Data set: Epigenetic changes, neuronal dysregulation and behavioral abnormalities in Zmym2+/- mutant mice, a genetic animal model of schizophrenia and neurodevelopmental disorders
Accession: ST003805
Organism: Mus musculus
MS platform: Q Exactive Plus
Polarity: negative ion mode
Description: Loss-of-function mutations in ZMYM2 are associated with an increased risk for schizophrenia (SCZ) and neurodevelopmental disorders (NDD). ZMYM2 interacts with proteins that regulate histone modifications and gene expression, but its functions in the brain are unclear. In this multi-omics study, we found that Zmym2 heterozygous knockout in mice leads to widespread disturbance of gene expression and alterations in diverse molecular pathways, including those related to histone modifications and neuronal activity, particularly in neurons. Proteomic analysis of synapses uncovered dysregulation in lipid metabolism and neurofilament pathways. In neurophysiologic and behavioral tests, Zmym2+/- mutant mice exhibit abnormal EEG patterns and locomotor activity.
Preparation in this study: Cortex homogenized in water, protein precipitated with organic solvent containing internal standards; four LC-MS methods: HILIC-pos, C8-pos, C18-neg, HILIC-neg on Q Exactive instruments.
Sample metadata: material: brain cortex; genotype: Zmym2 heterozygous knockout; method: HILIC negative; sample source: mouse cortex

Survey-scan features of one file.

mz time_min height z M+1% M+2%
97.988 4.55 3.8e5 - - -
122.976 4.55 2.5e5 - - -
85.030 4.55 1.4e5 - - -
71.014 4.55 6.1e5 - - -
129.019 4.55 5.9e5 1 8 -
145.014 4.56 1.0e6 - - -
99.009 4.56 8.2e5 1 6 -
131.083 4.56 5.1e5 - - -
124.988 4.56 1.9e5 - - -
124.999 4.56 1.0e6 - - -
123.992 4.56 9.4e5 - - -
97.988 4.56 4.5e5 - - -
96.976 4.56 1.3e5 - - -
136.937 4.56 1.2e5 - - -
257.987 4.57 3.0e5 1 10 -
337.078 4.57 1.6e5 - - -
310.077 4.58 1.9e5 1 13 -
127.002 4.58 1.7e5 - - -
155.947 4.58 9.2e5 - - -
169.963 4.58 1.5e5 - - -
156.944 4.58 5.9e5 - - -
285.047 4.58 2.8e5 - - -
174.955 4.59 6.2e5 - - -
122.976 4.59 2.9e5 - - -
187.973 4.59 2.6e5 - - -
130.087 4.59 2.3e5 - - -
83.014 4.59 1.4e5 - - -
136.937 4.59 1.3e5 - - -
76.970 4.59 8.7e5 - - -
253.021 4.59 2.4e5 - - -
94.981 4.60 7.8e5 - - -
99.008 4.61 5.3e5 - - -
75.009 4.61 2.3e5 - - -
200.990 4.61 2.5e5 - - -
141.011 4.61 1.1e5 - - -
122.976 4.62 2.9e5 - - -
233.924 4.62 1.8e5 - - -
168.963 4.62 1.4e6 - - -
232.925 4.62 1.2e6 - - -
173.958 4.62 9.2e5 1 16 -
193.054 4.62 2.6e5 - - -
124.007 4.62 1.8e5 - - -
142.020 4.63 6.7e5 - - -
127.001 4.63 2.1e5 - - -
246.941 4.63 2.0e5 - - -
181.010 4.63 1.4e5 - - -
99.009 4.64 4.9e5 - - -
73.030 4.64 2.6e5 - - -
254.961 4.64 2.5e5 - - -
101.024 4.64 3.7e5 - - -
127.002 4.64 1.8e5 - - -
143.021 4.64 1.3e5 - - -
263.013 4.65 1.2e5 - - -
223.020 4.65 4.2e5 - - -
292.892 4.65 1.8e5 - - -
108.020 4.65 6.3e5 - - -
524.300 4.65 2.6e5 1 31 -
75.009 4.65 2.0e5 - - -
305.024 4.65 1.9e5 - - -
234.922 4.65 1.3e5 - - -
156.952 4.65 1.2e5 - - -
358.947 4.65 1.2e5 - - -
122.976 4.66 3.3e5 - - -
102.056 4.66 2.3e5 - - -
113.022 4.66 1.2e5 - - -
123.992 4.68 9.2e5 - - -
276.943 4.68 1.4e5 - - -
181.037 4.68 1.3e5 - - -
124.999 4.68 1.0e6 - - -
127.001 4.68 1.7e5 - - -
194.940 4.68 1.1e5 - - -
75.009 4.69 2.0e5 - - -
590.251 4.69 1.3e5 1 44 -
97.988 4.69 4.0e5 - - -
99.009 4.69 4.0e5 - - -
136.937 4.69 1.2e5 - - -
333.060 4.69 1.2e6 1 11 -
568.269 4.69 9.3e5 1 31 7
118.993 4.69 2.2e5 - - -
522.284 4.69 1.5e5 - - -
99.008 4.70 3.3e5 - - -
108.020 4.71 1.2e6 - - -
95.997 4.71 1.6e5 - - -
101.024 4.73 2.5e5 - - -
130.087 4.73 2.1e5 - - -
95.996 4.73 1.3e5 - - -
123.992 4.73 8.3e5 - - -
111.020 4.73 7.5e5 - - -
122.976 4.73 3.2e5 - - -
201.026 4.73 1.2e5 - - -
76.970 4.74 1.1e6 - - -
94.981 4.74 8.9e5 - - -
246.981 4.74 3.0e5 - - -
204.971 4.74 2.2e5 - - -
286.974 4.74 1.6e5 - - -
124.999 4.74 9.4e5 - - -
433.297 4.74 3.6e5 1 28 -
287.052 4.74 1.8e5 - - -
123.992 4.75 8.7e5 1 7 -
153.031 4.77 3.3e5 - - -
76.970 4.78 9.2e5 - - -
142.999 4.78 5.2e5 - - -
73.030 4.78 2.3e5 - - -
241.012 4.78 1.3e6 - - -
323.016 4.78 1.5e5 - - -
152.023 4.79 1.2e6 1 6 -
236.004 4.79 5.2e5 1 8 -
73.029 4.79 2.7e5 - - -
95.997 4.79 1.4e5 - - -
75.009 4.79 1.9e5 - - -
97.988 4.80 3.2e5 - - -
123.992 4.80 7.6e5 - - -
73.030 4.81 2.4e5 - - -
151.036 4.82 1.2e5 - - -
368.978 4.82 1.1e5 - - -
337.015 4.82 1.2e5 - - -
325.042 4.83 3.6e5 1 12 -
410.988 4.83 1.7e5 - - -
151.034 4.83 4.0e5 - - -
129.019 4.83 2.0e5 - - -
75.009 4.83 1.5e5 - - -
124.999 4.84 8.5e5 - - -
151.020 4.84 5.9e5 - - -
97.988 4.84 2.9e5 - - -
122.976 4.84 2.7e5 - - -
142.999 4.84 6.9e5 - - -
151.021 4.84 4.6e5 - - -
99.008 4.84 3.1e5 - - -
328.985 4.84 2.0e5 - - -
73.030 4.85 2.6e5 - - -
89.024 4.85 1.4e6 - - -
122.976 4.87 2.5e5 - - -
124.988 4.87 1.8e5 - - -
124.999 4.88 6.4e5 - - -
142.999 4.88 1.4e6 - - -
76.970 4.88 1.1e6 - - -
129.019 4.88 3.1e5 - - -
108.996 4.88 2.9e5 - - -
90.986 4.89 1.2e5 - - -
99.009 4.89 6.8e5 - - -
73.030 4.90 2.5e5 - - -
231.135 4.90 1.5e5 1 13 -
283.069 4.90 1.4e5 1 12 -
257.987 4.91 5.7e5 - - -
193.036 4.91 1.6e5 - - -
76.970 4.92 1.0e6 - - -
124.988 4.92 2.9e5 - - -
97.988 4.92 2.7e5 - - -
75.009 4.92 1.3e5 - - -
99.009 4.92 1.0e6 - - -
94.981 4.93 8.9e5 - - -
73.030 4.93 2.7e5 1 4 -
94.981 4.94 8.1e5 - - -
124.999 4.95 6.1e5 - - -
122.976 4.95 2.2e5 - - -
75.009 4.95 1.3e5 - - -
123.992 4.95 5.9e5 - - -
129.019 4.95 4.6e5 - - -
168.028 4.96 2.3e5 - - -
83.014 4.96 1.2e5 - - -
146.966 4.96 6.4e5 - - -
75.009 4.97 1.1e5 - - -
129.019 4.98 4.5e5 - - -
97.988 4.98 2.4e5 - - -
124.988 4.99 3.2e5 - - -
122.976 4.99 2.5e5 - - -
123.992 4.99 5.4e5 - - -
129.039 5.00 3.2e5 - - -
144.002 5.00 1.2e5 - - -
76.970 5.01 9.9e5 - - -
123.992 5.01 5.3e5 - - -
332.035 5.01 1.4e5 - - -
124.988 5.01 2.5e5 - - -
76.970 5.02 1.0e6 - - -
231.024 5.02 6.0e5 1 6 -
250.031 5.03 7.4e5 1 11 -
108.996 5.03 3.0e5 - - -
94.981 5.03 7.9e5 - - -
90.986 5.03 1.1e5 - - -
128.030 5.04 1.9e5 - - -
550.062 5.04 2.3e5 - - -
73.030 5.05 3.0e5 - - -
167.021 5.05 1.4e6 - - -
359.046 5.05 1.2e6 1 12 -
528.080 5.05 3.1e5 - - -
129.019 5.06 7.0e5 - - -
85.030 5.06 5.3e5 - - -
104.060 5.06 2.6e5 - - -
103.053 5.06 2.6e5 - - -
147.043 5.07 6.9e5 - - -
536.046 5.07 2.1e5 - - -
317.086 5.07 1.3e5 - - -
148.050 5.07 1.3e6 1 7 -
132.024 5.07 4.5e5 - - -
130.040 5.07 3.6e5 - - -
129.033 5.07 2.5e5 - - -
132.022 5.07 1.8e5 - - -
155.002 5.07 1.1e5 - - -
228.049 5.08 1.8e5 - - -
98.025 5.08 1.3e5 - - -
